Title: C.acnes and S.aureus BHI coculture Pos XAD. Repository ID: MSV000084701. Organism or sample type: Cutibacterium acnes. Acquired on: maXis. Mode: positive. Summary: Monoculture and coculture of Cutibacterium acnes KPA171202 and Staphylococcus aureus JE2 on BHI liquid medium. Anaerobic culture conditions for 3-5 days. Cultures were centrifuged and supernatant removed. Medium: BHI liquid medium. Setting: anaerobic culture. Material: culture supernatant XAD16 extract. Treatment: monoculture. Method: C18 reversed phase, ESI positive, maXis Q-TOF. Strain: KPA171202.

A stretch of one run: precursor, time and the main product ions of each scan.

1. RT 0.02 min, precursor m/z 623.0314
OTHER PEAKS (<20%) | 269.9355; 289.9427; 290.9275; 329.9578; 331.9531; 333.9497; 351.9588; 373.9635; 393.9692; 395.9681; 413.9756; 415.9709; 455.9869; 457.9813; 478.9898; 541.0074; 559.0158
MAIN PEAKS (>20%) | 475.9942; 477.9899; 540.0056; 558.0167; 623.0319

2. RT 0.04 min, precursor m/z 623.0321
OTHER PEAKS (<20%) | 269.9351; 287.9453; 289.9427; 291.9419; 311.9449; 329.9583; 331.9519; 333.9508; 351.9585; 353.9559; 373.9608; 395.9645; 413.9772; 415.9745; 455.9875; 457.9873; 478.9870; 541.0103; 559.0213
MAIN PEAKS (>20%) | 393.9707; 475.9944; 477.9896; 540.0073; 558.0178; 623.0342

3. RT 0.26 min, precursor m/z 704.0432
OTHER PEAKS (<20%) | 249.0497; 384.1134; 645.0062; 646.0172
MAIN PEAKS (>20%) | 644.0067

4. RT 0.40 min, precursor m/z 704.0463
OTHER PEAKS (<20%) | 197.1302; 243.9691; 402.0129; 410.8900; 419.0788; 499.5773; 565.1359; 570.8220; 602.0244; 645.0223; 646.0292
MAIN PEAKS (>20%) | 644.0115

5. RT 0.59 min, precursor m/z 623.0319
OTHER PEAKS (<20%) | 269.9352; 289.9406; 290.9265; 291.9387; 311.9475; 329.9570; 331.9543; 333.9503; 351.9565; 393.9693; 395.9652; 413.9758; 415.9720; 455.9873; 457.9798; 475.9938; 478.9872; 541.0088; 559.0196
MAIN PEAKS (>20%) | 477.9876; 540.0060; 558.0167; 623.0317

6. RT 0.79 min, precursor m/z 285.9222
OTHER PEAKS (<20%) | 111.0751; 112.0856; 130.0480; 138.0663; 141.0984; 162.1037; 166.0611; 169.1033; 176.1151; 185.1034; 212.1185; 217.1059; 221.1424; 229.1491; 232.1198; 236.1245; 249.0922; 249.1375; 254.1357; 266.1620
MAIN PEAKS (>20%) | 110.0712; 156.0761; 207.1245; 211.1187; 228.1438; 231.1249; 235.1200; 253.1273

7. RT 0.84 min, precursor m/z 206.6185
OTHER PEAKS (<20%) | 95.0580; 111.0730; 112.0780; 127.1019; 129.0634; 129.1028; 130.0490; 130.0919; 136.0921; 139.0872; 147.0915; 156.0776; 158.0941; 162.1028; 166.0576; 176.1173
MAIN PEAKS (>20%) | 110.0717

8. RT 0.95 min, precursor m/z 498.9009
OTHER PEAKS (<20%) | 112.0866; 127.0875; 129.1003; 151.0827; 155.0770; 159.0531; 171.0771; 177.0623; 189.0809; 195.0887; 197.0984; 200.0397; 232.0753; 273.0935; 279.1405; 340.1170; 345.1496; 363.1620; 369.1517; 370.1425; 432.2090; 432.2485; 482.2659; 497.2183
MAIN PEAKS (>20%) | 158.9628; 191.0748; 226.9500; 430.1965

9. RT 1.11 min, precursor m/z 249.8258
OTHER PEAKS (<20%) | 112.0850; 115.0855; 129.1011; 136.0609; 156.0752; 157.1065; 162.1040; 166.0610; 167.1164; 175.1180; 176.1189; 183.1460; 194.1280; 195.1123; 205.1074; 209.1361; 212.1381; 221.1400; 226.1536; 232.1280; 233.1046; 233.1312; 235.1185; 237.1365; 238.1638
MAIN PEAKS (>20%) | 110.0709; 229.1548; 231.1229

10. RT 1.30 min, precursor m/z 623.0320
OTHER PEAKS (<20%) | 269.9378; 287.9487; 289.9407; 290.9311; 291.9388; 311.9451; 331.9533; 333.9464; 351.9605; 353.9565; 395.9680; 413.9753; 415.9750; 455.9875; 457.9838; 478.9877; 541.0106
MAIN PEAKS (>20%) | 393.9702; 475.9941; 477.9893; 540.0063; 558.0183; 623.0331

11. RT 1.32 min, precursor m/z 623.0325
OTHER PEAKS (<20%) | 125.9904; 269.9365; 287.9478; 289.9444; 290.9268; 331.9529; 351.9612; 353.9526; 373.9655; 393.9702; 395.9678; 413.9748; 415.9710; 416.9553; 455.9868; 457.9822; 478.9946; 541.0053; 559.0193
MAIN PEAKS (>20%) | 475.9942; 477.9884; 540.0065; 558.0166; 623.0328

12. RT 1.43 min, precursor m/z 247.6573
OTHER PEAKS (<20%) | 112.0887; 116.0730; 127.0828; 129.1046; 140.0799; 147.1166; 157.1069; 166.0649; 171.0400; 177.1216; 183.1087; 192.1156; 194.1286; 195.1126; 209.1396; 212.1432; 219.1225; 221.1404; 226.1532; 229.1247; 229.1508; 232.1230; 235.1192; 237.1391; 238.1698
MAIN PEAKS (>20%) | 110.0713; 176.1199; 231.1228

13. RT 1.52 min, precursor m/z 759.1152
OTHER PEAKS (<20%) | 138.0918; 623.0331
MAIN PEAKS (>20%) | 121.0638; 622.0291

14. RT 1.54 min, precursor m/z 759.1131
OTHER PEAKS (<20%) | 122.0665; 138.0898; 623.0338; 624.0435
MAIN PEAKS (>20%) | 121.0636; 622.0308

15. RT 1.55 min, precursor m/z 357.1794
OTHER PEAKS (<20%) | 112.0915; 127.0882; 140.0854; 154.0597; 166.0604; 175.1186; 176.0086; 181.0950; 188.1064; 203.0989; 206.0833; 207.0047; 209.0936; 227.1588; 232.9823; 234.0884; 261.0322; 263.9121; 279.1319; 286.1504; 301.1870; 311.1537
MAIN PEAKS (>20%) | 143.0787; 155.0816; 171.0762; 187.1076; 244.1248; 357.1835

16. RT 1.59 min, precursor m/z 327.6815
OTHER PEAKS (<20%) | 111.0736; 129.1021; 136.0765; 145.0971; 156.0765; 166.0622; 169.1358; 175.1174; 181.1070; 187.0694; 209.1019; 210.1062; 213.1228; 223.1552; 228.1152; 230.1122; 234.1234; 240.1346; 241.1174; 251.1492; 258.1461; 290.1578; 298.1397; 308.1707
MAIN PEAKS (>20%) | 110.0709; 227.1133

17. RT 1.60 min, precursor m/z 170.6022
OTHER PEAKS (<20%) | 111.0735; 124.0849
MAIN PEAKS (>20%) | 110.0708; 123.0770

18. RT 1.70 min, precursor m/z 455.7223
OTHER PEAKS (<20%) | 127.0858; 129.1051; 139.0923; 155.0791; 211.1429; 226.1181; 228.1362; 229.1348; 244.1649; 245.1322; 268.1317; 285.1559; 288.1475; 293.1659; 301.1503; 320.1619; 325.1516; 343.1742; 357.1812; 372.2034; 383.1666; 400.1959; 414.1991; 453.2099
MAIN PEAKS (>20%) | 147.0744; 187.1092; 227.0982; 244.1270

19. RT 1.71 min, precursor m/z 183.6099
OTHER PEAKS (<20%) | 111.0743; 111.0897; 114.0543; 116.0694; 119.0480; 123.0440; 136.0753; 156.0751; 157.0978
MAIN PEAKS (>20%) | 110.0709

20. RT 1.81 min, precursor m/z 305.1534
OTHER PEAKS (<20%) | 110.0697; 115.0833; 129.1030; 137.0779; 138.0661; 173.1268; 185.0923; 201.1243; 202.1198; 203.1008; 209.1025; 214.1286; 228.1157; 245.1431
MAIN PEAKS (>20%) | 136.0748; 227.1140; 244.1386

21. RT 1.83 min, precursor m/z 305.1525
OTHER PEAKS (<20%) | 110.0707; 112.0863; 115.0866; 137.0759; 138.0673; 174.1339; 185.0966; 202.1183; 203.1022; 209.1023; 210.1043; 228.1162; 245.1416
MAIN PEAKS (>20%) | 136.0753; 173.1283; 227.1137; 244.1396

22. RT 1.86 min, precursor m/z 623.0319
OTHER PEAKS (<20%) | 287.9452; 289.9435; 290.9248; 291.9389; 292.9236; 329.9585; 331.9535; 333.9479; 351.9618; 353.9577; 373.9633; 395.9666; 413.9768; 415.9699; 455.9865; 457.9823; 478.9913; 541.0095; 559.0183
MAIN PEAKS (>20%) | 393.9706; 475.9933; 477.9887; 540.0055; 558.0175; 623.0317

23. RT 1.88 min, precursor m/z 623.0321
OTHER PEAKS (<20%) | 125.9911; 289.9429; 290.9270; 291.9405; 331.9521; 351.9596; 353.9565; 393.9707; 395.9674; 413.9748; 415.9751; 455.9878; 457.9838; 475.9929; 541.0086
MAIN PEAKS (>20%) | 477.9891; 540.0060; 558.0173; 623.0323

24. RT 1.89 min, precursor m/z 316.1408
OTHER PEAKS (<20%) | 102.0562; 110.0724; 141.0659; 166.0553; 175.1197; 185.0938; 187.1066; 205.0818; 213.1539; 217.1187; 219.1330; 268.1266; 284.1397
MAIN PEAKS (>20%) | 129.1016; 130.0462; 143.1156; 157.1357; 181.0968; 183.1490; 185.1674; 195.1146; 199.1090; 205.1172; 209.0902; 211.1438; 222.1256; 240.1323; 310.1407

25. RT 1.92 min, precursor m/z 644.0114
OTHER PEAKS (<20%) | 155.0805; 234.0822; 244.1244; 254.1522; 285.1198; 286.1506; 299.1328; 373.1682; 390.1635; 398.1974; 464.2229; 470.1942; 473.2412; 486.2212; 489.2140; 498.2201; 499.2202; 511.2493; 513.2593; 544.2388; 545.2379; 641.2857; 642.3049
MAIN PEAKS (>20%) | 175.1180; 456.2226; 487.2150; 488.2181; 644.0106

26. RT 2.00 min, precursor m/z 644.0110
OTHER PEAKS (<20%) | 127.0882; 155.0765; 171.0763; 231.1228; 240.1392; 245.1327; 254.1559; 260.1292; 266.1289; 338.1484; 356.1525; 373.1728; 385.2177; 390.1609; 424.2223; 456.2188; 470.1886; 471.1931; 486.2159; 511.2419; 527.2076; 626.2925; 642.2972
MAIN PEAKS (>20%) | 244.1290; 487.2120; 488.2178; 544.2356; 644.0164

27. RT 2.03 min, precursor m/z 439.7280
OTHER PEAKS (<20%) | 127.0854; 130.0512; 136.0750; 147.0747; 148.0775; 155.0813; 157.0959; 158.0886; 169.1322; 171.0747; 175.1190; 178.1256; 189.0851; 219.1373; 227.1011; 228.1311; 240.1336; 245.1311; 257.1538; 268.1341; 286.1395; 311.1815; 323.0051; 369.1967; 382.2140; 400.2194; 437.2488
MAIN PEAKS (>20%) | 244.1295

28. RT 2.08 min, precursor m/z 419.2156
OTHER PEAKS (<20%) | 128.0847; 129.1004; 130.0900; 136.0755; 143.0820; 145.0951; 156.0823; 169.1094; 171.0747; 175.1175; 187.0752; 188.1178; 204.1296; 209.1014; 214.1281; 215.1429; 217.0801; 226.1350; 244.1212; 245.1320; 268.1328; 357.1718; 399.2014
MAIN PEAKS (>20%) | 127.0851; 155.0829; 187.1082; 197.1017; 384.1977

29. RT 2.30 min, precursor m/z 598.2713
OTHER PEAKS (<20%) | 129.1006; 141.0663; 147.0791; 171.0778; 189.0855; 214.1218; 227.1017; 365.1447; 391.6721; 430.2292; 454.2235; 484.2057; 515.2269; 516.2256; 538.2593; 583.2714
MAIN PEAKS (>20%) | 159.0768; 187.0698; 240.1332; 244.1299; 245.1341; 262.1048; 321.1943; 339.2010; 414.1939; 453.2479; 511.2579; 598.2794

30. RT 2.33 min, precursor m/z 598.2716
OTHER PEAKS (<20%) | 129.0998; 141.0647; 147.0775; 148.0553; 148.0798; 214.1167; 245.0749; 245.1315; 322.1942; 351.1610; 361.1749; 415.1976; 453.2418; 454.2369; 471.2594; 499.2267; 511.2482; 565.2513; 583.2689
MAIN PEAKS (>20%) | 159.0760; 187.0716; 240.1330; 244.1288; 262.1015; 321.1918; 339.2005; 414.2010; 515.2198

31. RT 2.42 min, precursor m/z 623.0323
OTHER PEAKS (<20%) | 125.9913; 269.9369; 287.9464; 289.9422; 290.9274; 291.9388; 329.9572; 331.9532; 333.9496; 349.9652; 351.9596; 353.9538; 373.9630; 391.9727; 393.9703; 411.9808; 413.9763; 415.9731; 455.9865; 457.9831; 478.9855; 541.0101; 559.0203
MAIN PEAKS (>20%) | 475.9922; 477.9880; 540.0063; 558.0171; 623.0322

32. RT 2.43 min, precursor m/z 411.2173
OTHER PEAKS (<20%) | 100.0759; 112.0890; 127.0840; 130.0485; 136.0790; 139.0831; 141.1015; 156.0873; 188.1089; 197.1047; 208.0990; 219.1355; 244.1269; 245.1211; 268.1294; 268.1818; 323.1867; 340.2083; 357.1718; 363.1624; 369.2082; 380.1973; 380.2410
MAIN PEAKS (>20%) | 155.0813; 187.1072; 228.1331; 311.1799; 368.2016

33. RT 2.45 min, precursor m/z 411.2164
OTHER PEAKS (<20%) | 112.0882; 127.0854; 152.0852; 155.0806; 171.0765; 188.1115; 189.1107; 201.0839; 213.0926; 216.1196; 228.1351; 233.1309; 244.1318; 245.1364; 254.1597; 268.1350; 323.1818; 327.1360; 339.1814; 340.2012; 351.1779; 357.1430; 357.1760; 369.2046; 380.2139
MAIN PEAKS (>20%) | 187.1052; 311.1792; 368.2067

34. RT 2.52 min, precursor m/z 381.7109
OTHER PEAKS (<20%) | 119.0483; 120.0787; 129.0650; 137.0795; 146.0945; 147.0430; 169.1310; 181.0970; 202.0872; 211.1161; 222.1245; 226.1568; 227.1124; 231.1242; 239.1162; 240.0958; 241.1341; 254.1502; 264.1368; 343.2327; 350.1827; 367.2092; 368.2004
MAIN PEAKS (>20%) | 129.1017; 136.0754; 215.1400; 239.1517; 240.1330

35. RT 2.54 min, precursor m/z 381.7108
OTHER PEAKS (<20%) | 101.0736; 119.0498; 120.0784; 129.0650; 137.0788; 146.0936; 147.0433; 166.0831; 181.0962; 182.0968; 195.0757; 197.0914; 211.1168; 212.1186; 216.1396; 226.1518; 239.1151; 240.0982; 241.1358; 258.0751; 292.1280; 343.2292; 367.2111
MAIN PEAKS (>20%) | 129.1015; 136.0749; 215.1380; 239.1486; 240.1339

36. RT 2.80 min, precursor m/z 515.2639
OTHER PEAKS (<20%) | 147.0743; 147.1114; 148.0617; 155.0911; 171.0765; 181.0982; 217.1376; 224.1065; 241.0859; 245.1679; 248.1566; 252.0927; 259.0927; 271.1097; 360.1630; 368.0826; 377.1934; 513.2651; 515.2581
MAIN PEAKS (>20%) | 110.0717; 129.1014; 226.1524; 244.1269; 244.1637; 266.1589; 270.1095; 395.2041; 417.1631

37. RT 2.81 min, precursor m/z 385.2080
OTHER PEAKS (<20%) | 110.0687; 120.0823; 129.0911; 143.0827; 169.0965; 172.0738; 173.0899; 175.1162; 183.1509; 187.1469; 203.1067; 209.1387; 216.1451; 226.1534; 231.1196; 237.1319; 238.1489; 240.1400; 254.1541; 255.1450; 273.1678; 286.1352; 385.2106
MAIN PEAKS (>20%) | 127.0862; 155.0801; 171.0749; 215.1371; 272.1609

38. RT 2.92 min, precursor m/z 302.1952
OTHER PEAKS (<20%) | 103.0938; 110.0713; 124.1215; 127.0510; 128.1059; 129.1017; 136.0731; 156.0782; 181.0963; 183.1496; 185.1027; 189.1232; 197.1081
MAIN PEAKS (>20%) | 102.0908; 123.1148; 302.1935

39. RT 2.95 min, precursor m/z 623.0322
OTHER PEAKS (<20%) | 148.0606; 197.1284; 248.9796; 259.0886; 287.9493; 289.9420; 290.9261; 291.9366; 311.9459; 331.9536; 333.9473; 349.9658; 351.9608; 353.9564; 373.9637; 393.9698; 395.9651; 413.9778; 415.9732; 455.9862; 457.9814; 478.9877; 541.0104
MAIN PEAKS (>20%) | 475.9912; 477.9886; 540.0060; 558.0146; 623.0315

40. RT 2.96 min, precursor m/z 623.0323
OTHER PEAKS (<20%) | 245.9362; 259.0918; 267.9409; 287.9488; 289.9413; 290.9263; 291.9374; 309.9505; 329.9580; 331.9520; 333.9478; 351.9601; 371.9673; 373.9608; 395.9664; 413.9772; 415.9718; 457.9823; 478.9875; 541.0099; 559.0246
MAIN PEAKS (>20%) | 393.9698; 455.9879; 475.9926; 477.9881; 540.0063; 558.0193; 623.0309

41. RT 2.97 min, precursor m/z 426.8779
OTHER PEAKS (<20%) | 115.0884; 129.0983; 141.1049; 143.0806; 148.0754; 171.0762; 177.0983; 182.0990; 203.0740; 213.0946; 214.1264; 226.1229; 231.1211; 245.0963; 260.1296; 267.0771; 268.1338; 329.1550; 388.2141; 398.2037; 417.2251
MAIN PEAKS (>20%) | 110.0714; 147.0775; 175.1174; 181.0969; 242.1093; 244.1658; 416.2279

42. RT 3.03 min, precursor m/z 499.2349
OTHER PEAKS (<20%) | 130.0481; 145.0945; 171.1482; 173.0899; 185.0897; 187.1104; 188.1014; 199.1426; 216.0992; 245.1296; 256.1679; 260.1589; 284.1273; 284.1553; 297.1503; 302.1464; 400.2201; 413.2082; 430.1967; 430.2254
MAIN PEAKS (>20%) | 127.0847; 147.0746; 155.0814; 171.0777; 242.1154; 244.1283; 301.1508; 327.2030

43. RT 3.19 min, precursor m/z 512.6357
OTHER PEAKS (<20%) | 110.0685; 127.0856; 130.0484; 156.0739; 171.0818; 183.1475; 186.1237; 205.0799; 226.1150; 232.1243; 242.1499; 245.1353; 266.1196; 270.1938; 271.1813; 313.1471; 398.2394; 399.1709; 426.2328; 436.2408; 491.3163
MAIN PEAKS (>20%) | 129.1017; 147.0733; 155.0842; 227.1021; 231.1222; 244.1291; 302.1346

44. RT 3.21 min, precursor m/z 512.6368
OTHER PEAKS (<20%) | 110.0727; 127.0859; 129.1009; 130.0485; 155.0818; 171.0769; 185.0902; 203.1029; 205.0819; 212.1051; 244.1655; 245.1349; 249.0962; 266.1296; 268.1678; 270.1867; 295.1400; 382.2548; 408.2268; 417.1828; 426.2360; 491.3157
MAIN PEAKS (>20%) | 147.0767; 227.1040; 231.1212; 244.1270; 302.1346; 313.1490

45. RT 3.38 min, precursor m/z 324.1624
OTHER PEAKS (<20%) | 112.0864; 120.0805; 178.0885; 183.1244; 183.1482; 200.1494; 210.0878; 213.0857; 227.1127; 229.1535; 255.1078; 271.1498; 273.1375
MAIN PEAKS (>20%) | 272.1342

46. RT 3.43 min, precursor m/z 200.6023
OTHER PEAKS (<20%) | 111.0758; 121.0830; 146.9592; 162.1008; 166.0591; 170.0621
MAIN PEAKS (>20%) | 103.0541; 110.0716; 120.0795

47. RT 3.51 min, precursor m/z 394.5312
OTHER PEAKS (<20%) | 110.0710; 120.0805; 129.1007; 130.0480; 148.0594; 177.1020; 178.1299; 187.1084; 190.0892; 223.1550; 244.1644; 251.1492; 309.1805; 361.1991
MAIN PEAKS (>20%) | 189.0863

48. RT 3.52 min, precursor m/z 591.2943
OTHER PEAKS (<20%) | 127.0864; 143.0835; 147.0741; 157.0974; 185.0943; 189.0842; 203.1024; 213.0924; 235.0919; 260.1624; 268.1304; 300.1158; 357.1792; 414.2010; 431.2254; 591.2991
MAIN PEAKS (>20%) | 110.0699; 129.1018; 155.0809; 171.0765; 187.1054; 223.1539; 242.1448; 244.1279; 251.1502; 332.1441; 430.2254; 589.3122

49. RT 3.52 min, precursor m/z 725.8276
OTHER PEAKS (<20%) | 127.0382; 145.0975; 155.0792; 188.1081; 244.1281; 331.1595; 358.1781; 430.2286; 517.2246; 564.2731; 598.2797; 610.3195; 611.3234; 617.2940; 645.3021; 673.3157; 723.3517; 725.8289
MAIN PEAKS (>20%) | 145.0491; 187.1066; 357.1767; 454.2286; 455.2314; 511.2496; 512.2542; 563.7720; 616.2943; 644.7979

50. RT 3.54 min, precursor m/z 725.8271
OTHER PEAKS (<20%) | 127.0383; 155.0788; 187.0717; 189.0900; 203.1035; 331.1633; 517.2235; 545.2898; 563.7794; 564.2740; 644.8054; 645.2922; 710.3352; 722.3767; 725.8217
MAIN PEAKS (>20%) | 145.0492; 145.0967; 187.1069; 244.1279; 357.1765; 454.2288; 455.2313; 511.2502; 512.2494; 610.3231; 616.2977; 673.3159; 723.3801

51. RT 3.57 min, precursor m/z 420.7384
OTHER PEAKS (<20%) | 102.0551; 110.0711; 120.0796; 127.0863; 130.0478; 130.1068; 143.1168; 156.0766; 167.1176; 171.0762; 185.1277; 187.1072; 187.1434; 195.1122; 199.1074; 203.1011; 215.1395; 218.1224; 226.1183; 231.0973; 244.1286; 336.1712; 419.1994; 419.2375
MAIN PEAKS (>20%) | 129.1017; 157.1321; 217.1169; 226.1538
